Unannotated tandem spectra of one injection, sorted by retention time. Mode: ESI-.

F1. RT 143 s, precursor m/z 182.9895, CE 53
68.9959 999
112.9871 239

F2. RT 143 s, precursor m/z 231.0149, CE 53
71.0139 191
72.0174 82
79.9578 291
80.9656 999
91.9934 105
115.0053 160
116.0084 172

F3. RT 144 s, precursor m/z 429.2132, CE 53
59.0137 250
71.0140 378
72.9933 242
75.0090 671
85.0302 218
91.9905 999
133.8857 163
429.2169 926

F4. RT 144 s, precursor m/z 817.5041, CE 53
62.9058 67
78.9595 999
91.9917 599
279.2353 98
281.2498 246
340.3680 101
779.9866 91

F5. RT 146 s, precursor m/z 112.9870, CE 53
68.9958 999
112.9870 32

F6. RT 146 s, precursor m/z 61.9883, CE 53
61.9883 999

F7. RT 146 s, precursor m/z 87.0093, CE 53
55.9186 261
87.0094 999

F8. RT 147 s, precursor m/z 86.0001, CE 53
50.5756 64
56.6347 69
64.9320 69
86.0003 999

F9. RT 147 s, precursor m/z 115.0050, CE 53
73.0297 999
91.9874 30
91.9939 33
99.0099 78

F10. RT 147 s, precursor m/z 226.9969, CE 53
72.9890 129
75.0618 122
91.9904 999
112.9894 153
120.8917 131
166.8846 143

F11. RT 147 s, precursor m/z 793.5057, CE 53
56.9223 101
78.9595 868
91.9913 999
279.2332 204
793.5173 588

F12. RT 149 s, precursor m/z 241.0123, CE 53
51.8353 215
68.6928 241
77.7009 248
91.9912 999
112.9895 364
193.9390 324

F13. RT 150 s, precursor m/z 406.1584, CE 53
61.9883 999
87.0571 184
88.0410 209
91.9911 100
98.0621 32
115.0892 86
129.0685 51
186.1263 46
343.1627 218
393.9171 31

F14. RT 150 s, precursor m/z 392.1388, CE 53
79.9578 999
80.9657 55
124.0089 520
348.1491 76

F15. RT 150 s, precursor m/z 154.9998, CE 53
50.1867 339
55.0189 984
58.4707 346
62.6454 309
63.8948 391
64.8531 377
91.9901 999
101.1457 449

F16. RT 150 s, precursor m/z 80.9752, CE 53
62.2707 948
62.6817 999

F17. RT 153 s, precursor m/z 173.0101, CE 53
51.0098 408
79.0602 464
91.9904 999
143.0001 757

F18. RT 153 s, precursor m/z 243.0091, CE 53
69.9522 130
82.9467 405
91.9910 999
119.0518 396

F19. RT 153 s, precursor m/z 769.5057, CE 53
78.9594 999
91.9927 133
113.8465 97
279.2340 520
401.1970 124
469.5664 120
629.4980 118
716.9789 130
769.5042 822

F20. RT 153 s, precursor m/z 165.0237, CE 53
67.0215 46
79.9580 80
80.9657 999
81.9652 46
91.9897 101
91.9950 58

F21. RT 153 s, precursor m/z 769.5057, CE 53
59.8995 106
73.0426 132
78.9594 999
84.9282 109
91.9913 419
277.7382 118
279.2332 225
281.2488 375
302.8689 125

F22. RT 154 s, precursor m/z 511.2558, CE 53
79.9578 999
80.9657 108
91.9918 41
94.9959 34
106.9821 99
243.9103 37
511.2567 711

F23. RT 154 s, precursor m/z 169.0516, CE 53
56.9678 195
56.9814 230
60.9515 187
91.9901 999
91.9954 306
102.0224 251
106.0436 262

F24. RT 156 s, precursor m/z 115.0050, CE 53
73.0297 999
99.0099 71

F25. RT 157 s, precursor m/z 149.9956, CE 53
68.9914 197
72.9273 202
91.9907 999
91.9958 229
106.0063 301
126.8829 223
149.9958 853

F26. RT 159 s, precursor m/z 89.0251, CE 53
71.0141 36
87.0093 17
89.0252 999

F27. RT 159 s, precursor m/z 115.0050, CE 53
60.9073 44
71.0140 999
78.0261 49
115.0051 202

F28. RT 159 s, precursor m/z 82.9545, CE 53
50.9641 7
66.9593 157
82.9547 999

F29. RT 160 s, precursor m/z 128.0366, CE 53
57.0174 24
57.9756 72
67.9514 26
75.0836 28
85.1062 30
101.0076 38
128.0368 999

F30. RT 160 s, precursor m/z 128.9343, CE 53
84.9437 999
91.9891 146
91.9942 75

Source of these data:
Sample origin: Mus musculus
Acquired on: Thermo Q Exactive Orbitrap
Study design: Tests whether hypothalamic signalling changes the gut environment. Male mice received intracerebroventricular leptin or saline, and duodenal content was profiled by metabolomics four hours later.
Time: 4 h after injection
Material: duodenum intestinal content
Treatment: vehicle (saline)
Run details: chromatography: HILIC; Merck SeQuant ZIC-HILIC (150 x 2.1 mm, 5 µm); treatment group: Vehicle
Dataset: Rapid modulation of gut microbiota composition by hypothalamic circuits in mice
